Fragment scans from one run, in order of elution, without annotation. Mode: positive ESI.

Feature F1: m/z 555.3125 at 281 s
strong (>30%): 555.3095
medium (5-30%): 171.1063 197.1192 293.2048 501.2827 539.3348 552.2906 553.2121 553.2826 553.3222

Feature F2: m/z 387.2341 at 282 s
strong (>30%): 387.2339
weak (<5%): 95.0288 97.0591 195.9046 331.0441 353.2310 371.1189 371.2262 385.1838 385.2156

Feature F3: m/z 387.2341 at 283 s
strong (>30%): 387.2346
weak (<5%): 95.0853 145.0175 155.1106 173.1148 175.1155 227.1073 229.1185 305.1248 385.2493

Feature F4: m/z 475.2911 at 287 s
strong (>30%): 475.2875
medium (5-30%): 135.1135 177.0531 208.1017 227.0560 330.1738 374.2063 458.2439 473.2592 473.2974

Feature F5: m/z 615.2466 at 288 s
strong (>30%): 171.1029 225.0201 227.1256 243.0264 247.0231 261.0370 612.3202 612.3457 613.3420 615.2419

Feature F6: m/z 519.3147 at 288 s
strong (>30%): 519.3166
medium (5-30%): 517.3049
weak (<5%): 165.0916 215.1278 249.1445 269.1370 359.2507 432.1638 433.2870 503.3190

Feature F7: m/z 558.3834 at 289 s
strong (>30%): 171.1008 171.1360 199.1313 213.1136 227.1267 373.2188 387.2371 415.2215 543.3016 558.3801

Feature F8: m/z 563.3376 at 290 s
strong (>30%): 561.3342 563.3431
medium (5-30%): 133.0838 215.1259 227.1278 373.2189 415.2296 525.3076 543.3162 560.3091

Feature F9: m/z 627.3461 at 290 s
strong (>30%): 624.0328 625.3137 627.3395
medium (5-30%): 171.1005 171.1359 227.1299 289.9416 624.3304 624.8477 625.0382

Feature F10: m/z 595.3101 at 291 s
strong (>30%): 593.3326 595.3115
medium (5-30%): 99.0429 169.0867 199.1286 215.1279 323.2619 324.2675 592.3205 592.8305

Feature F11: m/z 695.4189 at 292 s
strong (>30%): 693.3837 695.4190
medium (5-30%): 133.0838 149.1290 184.0748 199.1294 290.2087 677.4261 692.3761 693.8904

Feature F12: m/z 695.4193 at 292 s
strong (>30%): 693.3830 695.4183
medium (5-30%): 87.0429 133.0804 184.0728 199.1333 692.3918 692.4854 692.9218 693.8777

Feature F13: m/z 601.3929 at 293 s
strong (>30%): 598.3479 599.3439 601.3863
medium (5-30%): 189.1130 199.1295 245.1395 261.0426 415.2356 598.4490 598.8315

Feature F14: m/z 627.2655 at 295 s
strong (>30%): 624.0292 627.2678
medium (5-30%): 227.1222 323.2604 352.9473 397.2348 622.0312 625.0320 625.3291 625.3894

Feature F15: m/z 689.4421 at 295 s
strong (>30%): 689.4429
medium (5-30%): 133.0878 215.1266 686.3687 686.3956 686.4374 686.5106 686.8887 687.3504 687.4001

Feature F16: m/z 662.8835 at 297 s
strong (>30%): 171.1029 215.1332 227.1243 660.4092 662.8842
medium (5-30%): 125.0952 228.1327 415.2319 421.2271 659.8754

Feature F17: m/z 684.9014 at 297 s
strong (>30%): 215.1305 239.1604 323.2522 681.3118 681.3510 682.3307 682.3875 683.3274 683.3983 684.8989

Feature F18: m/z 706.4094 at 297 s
strong (>30%): 215.1254 703.4237 706.4053
medium (5-30%): 239.1636 339.2560 423.1281 702.8949 703.3500 704.3923 704.8935

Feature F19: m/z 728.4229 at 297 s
strong (>30%): 215.1279 725.4041 726.4361 728.4247
medium (5-30%): 161.1360 199.1322 239.1550 295.2234 716.4020 725.9338

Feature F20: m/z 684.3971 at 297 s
strong (>30%): 199.1333 215.1279 681.3607 684.3978
medium (5-30%): 127.0826 163.1111 227.1257 681.8863 682.3315 682.3771

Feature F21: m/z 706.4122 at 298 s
strong (>30%): 215.1250 706.4135
medium (5-30%): 133.0823 199.1257 216.1351 243.0311 306.1653 703.3512 703.3871 704.4106

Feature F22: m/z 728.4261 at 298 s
strong (>30%): 728.4219
medium (5-30%): 177.1117 215.1280 245.1358 255.1518 259.1581 531.2567 725.4150 725.9498 726.4138

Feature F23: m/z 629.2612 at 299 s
strong (>30%): 261.0428 387.2413 629.2599
medium (5-30%): 225.0190 227.1258 243.0313 299.0582 317.0637 469.1485 627.3483

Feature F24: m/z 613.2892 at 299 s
strong (>30%): 611.3228 613.2917
medium (5-30%): 215.1303 227.1230 245.0669 425.1927 453.1833 597.3343 610.3085 610.8265

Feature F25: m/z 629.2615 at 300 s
strong (>30%): 243.0281 261.0404 629.2609
medium (5-30%): 139.0821 227.1250 299.0532 441.1570 626.3592 627.2670 627.3496

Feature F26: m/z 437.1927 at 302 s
strong (>30%): 437.1955
medium (5-30%): 435.2397 435.2703
weak (<5%): 109.1010 145.1044 211.0907 261.0505 356.7290 377.1882 412.1443

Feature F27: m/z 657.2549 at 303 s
strong (>30%): 227.1270 243.0303 261.0404 413.1257 469.1501 657.2554
medium (5-30%): 125.0944 471.2573 623.3437 655.3690

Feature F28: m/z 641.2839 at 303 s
strong (>30%): 227.1267 245.0684 453.1776 641.2867
medium (5-30%): 209.0482 227.0579 263.0766 471.1918 638.3572 639.3433

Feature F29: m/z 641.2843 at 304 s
strong (>30%): 227.1277 453.1843 641.2850
medium (5-30%): 209.0458 215.1273 227.0583 245.0662 454.1840 638.3538 639.3353

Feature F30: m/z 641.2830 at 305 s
strong (>30%): 227.1258 453.1795 639.3609 641.2831
medium (5-30%): 171.0975 227.0561 245.0717 471.1996 625.3365 638.3794

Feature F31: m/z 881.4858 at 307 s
strong (>30%): 881.4894
medium (5-30%): 184.0683 461.1543 497.1990 656.8468 851.4953 877.4855 877.5394 878.5154 879.5212

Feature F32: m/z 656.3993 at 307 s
strong (>30%): 117.0915 199.1302 227.1265 261.0420 469.1559 639.3660 654.3765 654.8623
medium (5-30%): 105.0665 323.2482

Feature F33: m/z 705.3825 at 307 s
strong (>30%): 705.3819
medium (5-30%): 703.4250
weak (<5%): 184.0721 215.1259 243.1211 695.3715 702.3995 702.4303 702.8964 703.8403

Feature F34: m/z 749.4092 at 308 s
strong (>30%): 749.4081
medium (5-30%): 747.4611
weak (<5%): 184.0686 199.1311 331.1682 381.1392 507.2761 745.4641 746.4354 747.3869

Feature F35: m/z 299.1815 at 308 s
strong (>30%): 299.1818
medium (5-30%): 79.0576 97.0574 113.0605 154.0937 210.0673 223.1298 225.2240 279.2310 297.2431

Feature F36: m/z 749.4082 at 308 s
strong (>30%): 749.4091
medium (5-30%): 746.4571 747.3834
weak (<5%): 171.0626 201.1248 215.1243 353.1867 448.2184 745.4130 747.4342

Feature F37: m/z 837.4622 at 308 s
strong (>30%): 837.4607
weak (<5%): 89.0619 173.0950 191.1001 523.2610 602.0233 833.4993 834.4424 834.5007 835.4820

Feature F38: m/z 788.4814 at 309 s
strong (>30%): 105.0685 121.0644 184.0730 788.4771
medium (5-30%): 89.0582 183.1016 768.4773 778.4162 785.4327 785.9786

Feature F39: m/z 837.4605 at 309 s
strong (>30%): 837.4608
weak (<5%): 215.1239 247.0299 527.2933 791.3918 833.5084 834.4901 835.4460 835.4875 835.5364

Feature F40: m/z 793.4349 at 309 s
strong (>30%): 793.4360
medium (5-30%): 789.4785 791.4783
weak (<5%): 171.0989 227.1201 294.1750 303.1411 790.4610 790.9294 791.3994

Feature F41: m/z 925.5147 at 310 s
strong (>30%): 922.0128 925.5139
medium (5-30%): 677.9749 921.5328 922.4828 923.0131 923.5223
weak (<5%): 245.9375 565.9653 789.9810

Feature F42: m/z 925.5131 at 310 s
strong (>30%): 922.0089 925.5089
medium (5-30%): 677.9775 922.5554 923.0163 923.5314
weak (<5%): 359.1346 921.5914 922.4694 923.4258

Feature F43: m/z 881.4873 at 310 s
strong (>30%): 881.4893
medium (5-30%): 184.0757 215.0828 479.2135 877.4816 877.5380 878.5105 879.4416 879.4996 879.5477

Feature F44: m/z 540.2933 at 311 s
strong (>30%): 89.0580 105.0676 540.2927
medium (5-30%): 111.0795 133.0863 163.1108 184.0672 215.1248 537.8079 538.2984

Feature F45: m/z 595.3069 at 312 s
strong (>30%): 595.3066
medium (5-30%): 89.0576 133.0818 199.1320 221.1439 323.2554 407.1962 591.8553 592.3589 593.3367

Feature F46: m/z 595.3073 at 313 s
strong (>30%): 595.3117
medium (5-30%): 89.0585 95.0872 215.1287 437.2186 479.2151 592.3107 592.3716 593.2852 593.3417

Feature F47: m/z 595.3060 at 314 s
strong (>30%): 593.3350 595.3075
medium (5-30%): 121.0985 209.1526 296.1618 407.2033 422.2028 592.3456 592.8510 593.3986

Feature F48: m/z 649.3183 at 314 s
strong (>30%): 649.3231
medium (5-30%): 133.0937 184.0753 335.2115 370.2340 461.2104 646.3835 646.4192 647.3709 647.4512

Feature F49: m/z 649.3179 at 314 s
strong (>30%): 647.3586 649.3206
medium (5-30%): 148.0856 216.1339 223.1318 227.1233 321.1388 423.2011 461.2194 647.4137

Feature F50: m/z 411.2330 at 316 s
strong (>30%): 411.2334
medium (5-30%): 133.1025 184.0670 229.1192 257.0476 341.1433 359.2600 379.2845 385.1266 409.2577

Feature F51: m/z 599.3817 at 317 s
strong (>30%): 597.3385 597.8396 599.3757
medium (5-30%): 187.1315 227.1293 369.2370 415.2318 565.3483 583.3480 596.3419

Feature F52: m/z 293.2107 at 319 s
strong (>30%): 293.2080
medium (5-30%): 81.0708 117.9634 151.1083 156.9867 160.0786 255.1533 275.1931 285.0907
weak (<5%): 269.8644

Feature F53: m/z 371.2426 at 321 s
strong (>30%): 371.2446
medium (5-30%): 83.0848 125.0927 127.1095 171.1035 369.1647 369.2227
weak (<5%): 189.1099 275.0777 349.0093

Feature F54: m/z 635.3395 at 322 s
strong (>30%): 633.3618 635.3431
medium (5-30%): 131.0684 155.1052 249.0334 253.1853 293.2081 632.3374 632.4006 632.8611

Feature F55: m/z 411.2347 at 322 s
strong (>30%): 411.2393
medium (5-30%): 141.0754 157.0995 221.0688 241.1768 249.0579 258.1443 271.1056 321.2417
weak (<5%): 109.0974

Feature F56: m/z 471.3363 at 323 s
strong (>30%): 471.3317
medium (5-30%): 89.0574 95.0825 133.0848 138.1011 285.1924 395.0153 415.2155 453.3277 469.3182

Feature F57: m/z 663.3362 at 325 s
strong (>30%): 663.3361
medium (5-30%): 149.1350 184.0766 215.1258 437.1941 475.2389 625.2991 660.8739 661.3945
weak (<5%): 337.1874

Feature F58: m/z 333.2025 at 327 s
strong (>30%): 333.2004
medium (5-30%): 119.0862 261.0405 261.0706 273.1140 286.1619 288.9508 310.8639 315.1923 331.2028

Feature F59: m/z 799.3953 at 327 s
strong (>30%): 184.0726 227.1245 261.0403 799.3854
medium (5-30%): 177.1195 215.1309 233.0677 299.0487 795.4139 796.4396

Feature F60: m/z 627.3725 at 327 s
strong (>30%): 227.1270 624.0288 625.3000 625.3694
medium (5-30%): 125.0948 215.1248 415.2374 439.2724 624.3389 625.0264
